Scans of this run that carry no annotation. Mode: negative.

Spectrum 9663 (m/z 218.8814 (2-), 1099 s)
mz <- c(215.0628, 174.9894, 201.8346, 61.9872, 160.8413, 199.0000, 198.9814, 129.8663, 172.8838, 170.9873)
intensity <- c(100, 45, 33, 29, 25, 22, 21, 19, 17, 17)

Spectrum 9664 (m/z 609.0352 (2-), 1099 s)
mz <- c(609.0335, 215.0693, 215.0432, 60.9241, 60.9270, 614.5099, 146.9261, 58.4811, 107.1731, 214.2250)
intensity <- c(100, 45, 27, 8, 7, 6, 5, 5, 5, 5)

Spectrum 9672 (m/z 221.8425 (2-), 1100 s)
mz <- c(221.8425, 162.8385, 176.8365, 203.8318, 161.8942, 204.8843, 202.8869, 203.8765, 145.8984, 184.8764)
intensity <- c(100, 3, 1, 1, 1, 1, 1, 1, 1, 1)

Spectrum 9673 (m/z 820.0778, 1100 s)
mz <- c(820.0759, 60.9402, 330.6722, 404.9162, 116.9862, 60.9436, 115.8428, 101.9151)
intensity <- c(100, 32, 16, 15, 15, 14, 12, 12)

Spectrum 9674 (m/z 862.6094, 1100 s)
mz <- c(213.0149, 60.9420, 702.1556, 496.7367, 267.8607, 314.7733, 367.0157, 358.7471, 204.1215)
intensity <- c(100, 90, 79, 46, 43, 42, 38, 38, 37)

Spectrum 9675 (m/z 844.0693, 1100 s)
mz <- c(215.9203, 783.7524, 543.4493, 407.3847, 64.9473)
intensity <- c(100, 11, 10, 10, 9)

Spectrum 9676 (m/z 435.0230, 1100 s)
mz <- c(435.0231, 215.9126, 327.0068, 415.0192, 347.0110, 306.9983, 367.0191)
intensity <- c(100, 4, 3, 2, 2, 1, 1)

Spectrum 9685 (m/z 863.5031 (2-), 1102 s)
mz <- c(215.2257, 213.0143, 60.8745, 60.8778, 111.3500, 286.5245, 306.7785, 540.9913, 91.7174, 60.2979)
intensity <- c(100, 18, 15, 8, 7, 7, 7, 7, 7, 7)

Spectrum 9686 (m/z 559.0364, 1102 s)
mz <- c(559.0356, 217.0018, 301.6993, 76.0926, 284.8086, 123.9698, 91.0027)
intensity <- c(100, 12, 3, 2, 2, 2, 2)

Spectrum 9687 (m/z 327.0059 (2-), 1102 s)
mz <- c(327.0055, 307.0009, 286.9915, 60.9423, 266.9864, 99.9248, 63.8925, 65.8939, 85.4931, 73.9742)
intensity <- c(100, 24, 12, 5, 2, 2, 2, 2, 2, 2)

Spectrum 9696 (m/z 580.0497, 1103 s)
mz <- c(580.0501, 367.0358, 559.0354, 560.0422, 491.0477, 454.4629)
intensity <- c(100, 9, 2, 1, 1, 1)

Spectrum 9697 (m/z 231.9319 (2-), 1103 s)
mz <- c(99.9248, 175.9416, 187.9414, 115.9198, 127.8696, 215.5675, 186.9338, 116.9277, 143.9514, 100.9326)
intensity <- c(100, 97, 72, 61, 57, 54, 53, 49, 47, 40)

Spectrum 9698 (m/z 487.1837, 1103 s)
mz <- c(259.1069, 73.0397, 487.1818, 219.0755, 85.0399, 259.1355, 219.1005, 426.9848)
intensity <- c(100, 71, 54, 15, 11, 10, 10, 7)

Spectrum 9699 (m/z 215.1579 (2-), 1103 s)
mz <- c(125.8724, 157.8627, 182.8591, 126.8808, 194.9875, 219.3181, 166.9924, 122.8932, 195.0066, 159.0418)
intensity <- c(100, 30, 16, 8, 8, 6, 5, 4, 3, 3)

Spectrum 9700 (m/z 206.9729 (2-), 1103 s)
mz <- c(162.9823, 118.9922, 127.8695, 206.9715, 125.8724, 163.8465, 162.8382, 164.8950, 174.8603, 159.8594)
intensity <- c(100, 49, 36, 26, 21, 15, 12, 11, 10, 9)

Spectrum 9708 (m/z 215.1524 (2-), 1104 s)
mz <- c(125.8724, 157.8625, 182.8594, 126.8801, 194.9872, 166.9925, 219.0947, 122.8934, 61.9873, 170.8706)
intensity <- c(100, 33, 22, 8, 7, 6, 4, 4, 4, 4)

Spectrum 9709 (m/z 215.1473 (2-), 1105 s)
mz <- c(125.8724, 157.8627, 182.8595, 194.9877, 126.8805, 166.9920, 122.8935, 170.8709, 128.9945, 60.9471)
intensity <- c(100, 27, 20, 9, 8, 5, 4, 4, 3, 3)

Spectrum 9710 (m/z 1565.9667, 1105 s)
mz <- c(218.9920, 218.9678, 461.8285, 451.4778, 479.6572, 123.4396, 110.4346, 648.7616, 254.7311, 197.3945)
intensity <- c(100, 98, 63, 59, 56, 52, 52, 47, 47, 45)

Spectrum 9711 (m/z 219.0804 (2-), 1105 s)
mz <- c(215.9461, 201.8349, 174.9895, 129.8662, 160.8417, 202.8869, 61.9872, 201.8790, 198.9821, 159.8928)
intensity <- c(100, 92, 58, 52, 51, 33, 33, 33, 31, 29)

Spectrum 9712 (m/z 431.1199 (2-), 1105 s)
mz <- c(231.0751, 199.0376, 215.9373, 173.0577, 411.0054, 431.1187, 60.7586, 390.9997, 57.0084, 207.1003)
intensity <- c(100, 72, 66, 39, 23, 12, 11, 10, 9, 8)

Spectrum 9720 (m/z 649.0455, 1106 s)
mz <- c(649.0457, 435.0236, 215.0165, 629.0359, 215.0417, 301.7107, 347.0121, 580.0532, 213.0151, 60.9471)
intensity <- c(100, 19, 18, 3, 3, 3, 3, 3, 2, 2)

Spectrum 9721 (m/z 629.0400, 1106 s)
mz <- c(629.0394, 218.1076, 218.0823, 609.0249, 62.9156, 108.9745)
intensity <- c(100, 6, 2, 1, 1, 1)

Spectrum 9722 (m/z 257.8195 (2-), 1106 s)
mz <- c(221.8425, 219.8455, 257.8203)
intensity <- c(100, 46, 3)

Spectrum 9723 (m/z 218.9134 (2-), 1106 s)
mz <- c(174.9896, 201.8349, 61.9873, 129.8665, 158.8921, 198.9817, 160.8416, 198.9997, 172.8829, 184.8764)
intensity <- c(100, 73, 55, 45, 42, 40, 40, 38, 37, 27)

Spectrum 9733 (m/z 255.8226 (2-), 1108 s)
mz <- c(219.8454, 217.8498)
intensity <- c(100, 2)

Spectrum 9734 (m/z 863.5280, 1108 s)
mz <- c(213.0140, 60.9410, 702.4580, 411.4115, 819.9215, 709.6797, 702.3329, 147.9916, 137.8206, 635.4167)
intensity <- c(100, 69, 67, 51, 42, 41, 41, 39, 38, 36)

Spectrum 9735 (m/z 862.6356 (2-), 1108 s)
mz <- c(217.5758, 656.4666, 213.0148, 60.6454, 244.0713, 307.4583, 833.2153)
intensity <- c(100, 19, 16, 16, 15, 15, 15)

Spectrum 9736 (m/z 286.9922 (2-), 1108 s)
mz <- c(286.9923, 217.5654, 266.9835, 246.9975, 216.9889, 60.6433, 226.9922, 236.9955, 115.8790, 60.5656)
intensity <- c(100, 17, 17, 5, 4, 4, 4, 4, 3, 3)

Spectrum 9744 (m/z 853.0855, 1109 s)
mz <- c(853.0890, 213.0139, 60.9408, 230.1567, 60.9438, 698.0946, 79.0092, 202.8561, 248.2605, 84.9165)
intensity <- c(100, 23, 20, 12, 11, 11, 10, 9, 9, 9)

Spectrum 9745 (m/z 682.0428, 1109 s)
mz <- c(453.0335, 682.0408, 213.0143, 143.0103, 650.0555, 60.9400, 229.0094, 239.0110, 610.0548, 338.8973)
intensity <- c(100, 45, 39, 22, 11, 8, 6, 5, 4, 4)

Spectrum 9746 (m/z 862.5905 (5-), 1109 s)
mz <- c(709.3509, 3591.5596, 1774.9326, 468.8722, 1205.4598)
intensity <- c(100, 77, 58, 58, 56)

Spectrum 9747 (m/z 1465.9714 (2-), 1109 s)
mz <- c(301.6595, 702.9443, 196.4236, 501.8912, 408.3671, 105.3923)
intensity <- c(100, 56, 35, 35, 34, 33)

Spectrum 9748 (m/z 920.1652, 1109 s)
mz <- c(920.1692, 702.9496, 469.9890, 783.7383, 432.0127, 178.1857, 141.1418)
intensity <- c(100, 84, 81, 78, 76, 75, 68)

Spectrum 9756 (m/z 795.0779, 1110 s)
mz <- c(218.9832, 795.0767, 145.9012, 148.1890, 387.1264, 387.1926)
intensity <- c(100, 78, 21, 19, 19, 18)

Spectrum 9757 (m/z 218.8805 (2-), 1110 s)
mz <- c(174.9894, 61.9874, 201.8349, 198.9819, 172.8827, 158.8922, 129.8661, 170.9868, 184.8759, 160.8415)
intensity <- c(100, 78, 47, 44, 43, 39, 36, 33, 31, 31)

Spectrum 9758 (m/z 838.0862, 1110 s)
mz <- c(838.0804, 452.9516, 645.2766, 273.7428, 187.8839, 219.8534, 120.0450)
intensity <- c(100, 46, 46, 45, 42, 37, 37)

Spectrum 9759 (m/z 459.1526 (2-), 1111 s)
mz <- c(245.0908, 459.1523, 219.4413, 219.4165, 245.1188, 60.5809, 115.7309, 360.8111, 59.4350, 410.7888)
intensity <- c(100, 32, 9, 5, 5, 4, 4, 4, 3, 3)

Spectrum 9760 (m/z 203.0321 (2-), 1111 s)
mz <- c(159.0422, 203.0323, 160.8921, 123.8770, 221.8432, 161.8938, 160.0452, 143.8642, 99.9250, 219.4192)
intensity <- c(100, 35, 10, 3, 3, 3, 3, 3, 3, 2)

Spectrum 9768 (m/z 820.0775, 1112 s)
mz <- c(215.9184, 820.0819, 398.7243, 87.0148)
intensity <- c(100, 67, 10, 8)

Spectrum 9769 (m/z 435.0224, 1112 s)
mz <- c(435.0232, 215.8954, 347.0134, 415.0146, 327.0063, 215.9314, 301.7046, 215.8638, 395.0102, 60.9440)
intensity <- c(100, 3, 3, 2, 2, 2, 1, 1, 1, 1)

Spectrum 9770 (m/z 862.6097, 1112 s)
mz <- c(213.0155, 60.9405, 701.7546, 60.9437, 359.2201, 627.3021, 310.6615, 650.8621, 140.9892, 119.1308)
intensity <- c(100, 72, 64, 55, 38, 38, 38, 36, 33, 33)

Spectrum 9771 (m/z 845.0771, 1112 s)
mz <- c(845.0732, 60.9416, 701.8291, 60.9376, 163.0220, 432.3808, 298.9828)
intensity <- c(100, 86, 81, 70, 41, 39, 38)

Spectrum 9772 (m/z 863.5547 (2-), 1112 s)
mz <- c(60.9392, 213.0152, 701.8217, 494.1671, 77.1120, 875.7322, 265.7645, 354.8624, 220.2154, 229.2006)
intensity <- c(100, 72, 47, 37, 35, 33, 33, 33, 32, 30)

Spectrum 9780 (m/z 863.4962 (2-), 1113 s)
mz <- c(217.0041, 213.0140, 60.6763, 890.0157, 846.6485, 94.3093, 183.2793, 257.9308, 451.2328, 317.9166)
intensity <- c(100, 30, 19, 16, 16, 15, 15, 14, 14, 14)

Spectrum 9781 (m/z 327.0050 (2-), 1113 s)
mz <- c(327.0057, 307.0007, 286.9931, 60.9414, 222.3507, 239.0131, 296.2552, 208.1873, 83.0447, 90.7289)
intensity <- c(100, 23, 10, 4, 2, 2, 2, 2, 2, 2)

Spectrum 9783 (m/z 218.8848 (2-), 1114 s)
mz <- c(217.2765, 174.9895, 201.8348, 61.9872, 198.9819, 129.8665, 172.8829, 198.9998, 160.8420, 127.8694)
intensity <- c(100, 85, 76, 66, 55, 52, 43, 42, 41, 36)

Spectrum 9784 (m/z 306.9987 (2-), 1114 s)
mz <- c(306.9998, 286.9913, 217.2606, 266.9877, 60.6567, 158.9785, 260.9319, 300.3847, 278.9855, 214.9260)
intensity <- c(100, 26, 19, 6, 5, 4, 3, 3, 3, 3)

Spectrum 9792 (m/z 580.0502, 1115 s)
mz <- c(580.0500, 367.0352, 559.0382, 560.0429, 491.0474, 76.9756, 519.4067, 273.8951, 203.9368, 138.1126)
intensity <- c(100, 9, 2, 2, 1, 1, 1, 1, 1, 1)

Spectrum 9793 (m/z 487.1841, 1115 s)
mz <- c(259.1067, 73.0397, 487.1838, 173.0583, 127.1449, 71.0546)
intensity <- c(100, 70, 69, 9, 6, 6)

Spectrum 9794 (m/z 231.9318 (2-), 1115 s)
mz <- c(175.9414, 99.9249, 127.8695, 115.9198, 187.9418, 186.9342, 143.9513, 116.9277, 100.9327, 181.8967)
intensity <- c(100, 91, 62, 61, 51, 46, 45, 43, 36, 35)

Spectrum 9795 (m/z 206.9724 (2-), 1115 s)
mz <- c(162.9824, 118.9922, 127.8694, 206.9717, 125.8724, 163.8464, 162.8383, 159.8593, 174.8609, 164.8948)
intensity <- c(100, 51, 32, 27, 18, 15, 14, 9, 8, 6)

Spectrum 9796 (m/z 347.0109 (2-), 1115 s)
mz <- c(347.0117, 327.0064, 216.7418, 306.9966, 60.6898, 301.6667, 286.9953, 189.1036, 126.7060, 278.9881)
intensity <- c(100, 28, 21, 9, 4, 4, 3, 3, 3, 3)

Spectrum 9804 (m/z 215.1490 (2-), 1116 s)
mz <- c(125.8724, 157.8625, 182.8597, 126.8802, 194.9868, 122.8935, 170.8704, 166.9919, 159.0423, 219.0733)
intensity <- c(100, 30, 15, 7, 6, 5, 4, 3, 3, 3)

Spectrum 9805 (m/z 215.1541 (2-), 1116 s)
mz <- c(125.8725, 157.8626, 182.8589, 126.8801, 194.9877, 170.8706, 122.8935, 159.0426, 166.9930, 186.8972)
intensity <- c(100, 32, 12, 7, 7, 5, 4, 3, 3, 2)

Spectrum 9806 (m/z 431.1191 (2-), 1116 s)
mz <- c(231.0750, 215.2296, 199.0374, 173.0578, 411.0053, 60.8747, 431.1232, 231.0109, 390.9964, 215.2496)
intensity <- c(100, 78, 56, 42, 22, 14, 14, 9, 9, 6)

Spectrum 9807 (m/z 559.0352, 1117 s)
mz <- c(559.0355, 216.2993, 60.7265, 110.7771, 57.2601, 176.4819, 60.9629)
intensity <- c(100, 16, 4, 2, 2, 2, 2)

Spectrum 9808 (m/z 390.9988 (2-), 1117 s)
mz <- c(390.9991, 216.2831, 370.9952, 60.7257, 202.9287, 64.8787, 128.9278, 330.9804, 291.1769, 75.3713)
intensity <- c(100, 35, 12, 6, 5, 4, 4, 4, 4, 3)

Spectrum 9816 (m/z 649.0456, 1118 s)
mz <- c(649.0460, 435.0235, 215.0238, 347.0104, 213.0141, 60.9468, 629.0372, 60.9437, 387.0248, 70.9213)
intensity <- c(100, 20, 19, 3, 3, 3, 2, 2, 2, 1)

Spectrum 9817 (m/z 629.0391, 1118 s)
mz <- c(629.0394, 218.1102, 218.0853, 609.0228, 604.5883, 80.9949, 578.3453, 356.0036, 137.0762, 242.0262)
intensity <- c(100, 5, 2, 2, 1, 1, 1, 1, 1, 1)

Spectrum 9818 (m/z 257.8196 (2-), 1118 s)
mz <- c(221.8425, 219.8454, 218.7265)
intensity <- c(100, 47, 2)

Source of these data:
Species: Danio rerio
Acquired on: Thermo Q Exactive HF-X Orbitrap
Study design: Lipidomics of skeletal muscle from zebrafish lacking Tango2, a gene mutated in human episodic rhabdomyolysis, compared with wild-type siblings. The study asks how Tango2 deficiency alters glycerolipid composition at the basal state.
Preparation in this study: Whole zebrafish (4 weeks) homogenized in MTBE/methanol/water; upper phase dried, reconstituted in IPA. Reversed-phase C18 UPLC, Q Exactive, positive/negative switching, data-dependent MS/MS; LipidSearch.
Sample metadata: time: 4 weeks; material: muscle; method: reversed phase C18, positive/negative switching, lipidomics; genotype: wild type
Title: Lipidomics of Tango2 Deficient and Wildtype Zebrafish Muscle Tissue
